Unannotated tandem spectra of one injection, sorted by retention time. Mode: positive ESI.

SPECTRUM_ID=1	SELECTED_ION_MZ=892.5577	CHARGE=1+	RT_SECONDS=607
mz  Relative intensity
403.2907  116
401.2922  153
294.2209  34
292.2266  61
220.2702  53
220.2453  73
185.1587  113
183.1622  1000
147.1855  125
74.0970  674

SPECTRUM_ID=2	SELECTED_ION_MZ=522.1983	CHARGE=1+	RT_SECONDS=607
mz  Relative intensity
303.3416  68
218.7598  180
120.0826  64
119.9346  56
95.9167  55
74.0971  1000
72.0743  55
57.0706  133
56.9691  60

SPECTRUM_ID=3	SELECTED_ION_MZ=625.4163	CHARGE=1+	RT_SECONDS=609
mz  Relative intensity
303.3187  59
220.0665  131
185.1597  214
183.1624  169
147.1853  68
75.1004  55
74.0970  1000
57.0706  37

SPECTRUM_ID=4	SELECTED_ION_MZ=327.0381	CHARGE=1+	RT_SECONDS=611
mz  Relative intensity
309.1783  36
269.0793  763
239.1459  32
142.9385  372
121.1015  36
98.9847  96
95.0165  198
82.9458  42
80.9484  1000
77.0061  46

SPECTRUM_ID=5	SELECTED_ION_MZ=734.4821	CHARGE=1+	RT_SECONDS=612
mz  Relative intensity
294.2249  34
185.1593  450
184.1654  39
183.1624  432
147.1858  126
74.0970  1000
57.0707  33

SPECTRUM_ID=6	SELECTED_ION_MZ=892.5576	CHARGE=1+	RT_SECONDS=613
mz  Relative intensity
864.0142  65
403.2927  92
401.2943  287
377.3809  70
185.1594  108
183.9903  55
183.1623  1000
147.1856  97
74.0971  757

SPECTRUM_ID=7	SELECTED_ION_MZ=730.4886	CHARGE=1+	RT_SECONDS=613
mz  Relative intensity
292.2285  47
185.1594  159
183.1623  812
147.1858  144
74.0971  1000

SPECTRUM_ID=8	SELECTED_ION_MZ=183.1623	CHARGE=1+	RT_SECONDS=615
mz  Relative intensity
159.9695  251
141.9588  143
131.9744  361
113.9639  868
97.9692  70
90.9482  167
74.0970  1000
72.9378  344
57.0706  100
56.9429  147

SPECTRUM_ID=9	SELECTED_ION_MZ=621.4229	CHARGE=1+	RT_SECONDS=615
mz  Relative intensity
185.1593  126
183.1623  531
147.1856  99
74.0970  1000

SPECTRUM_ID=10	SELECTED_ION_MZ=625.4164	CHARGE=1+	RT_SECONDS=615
mz  Relative intensity
460.6584  43
185.1589  368
183.1620  244
147.1857  84
121.1409  34
110.8946  32
74.0970  1000

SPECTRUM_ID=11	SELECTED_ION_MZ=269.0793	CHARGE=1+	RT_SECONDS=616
mz  Relative intensity
269.0802  501
241.1548  54
217.0753  435
213.1284  56
209.1301  53
142.9387  1000
125.0592  57
83.0858  52
80.9485  111
57.0706  89

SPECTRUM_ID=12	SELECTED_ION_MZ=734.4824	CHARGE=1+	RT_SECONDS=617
mz  Relative intensity
303.3297  56
294.2232  34
217.0684  48
217.0422  178
185.1592  375
183.1626  451
147.1852  133
74.0971  1000
57.0704  40

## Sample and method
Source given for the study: environmental samples
Acquired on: Q Exactive
Sample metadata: material: seawater dissolved organic matter (PPL extract); setting: CTD cast seawater; method: LC-MS/MS positive mode, Q Exactive
Data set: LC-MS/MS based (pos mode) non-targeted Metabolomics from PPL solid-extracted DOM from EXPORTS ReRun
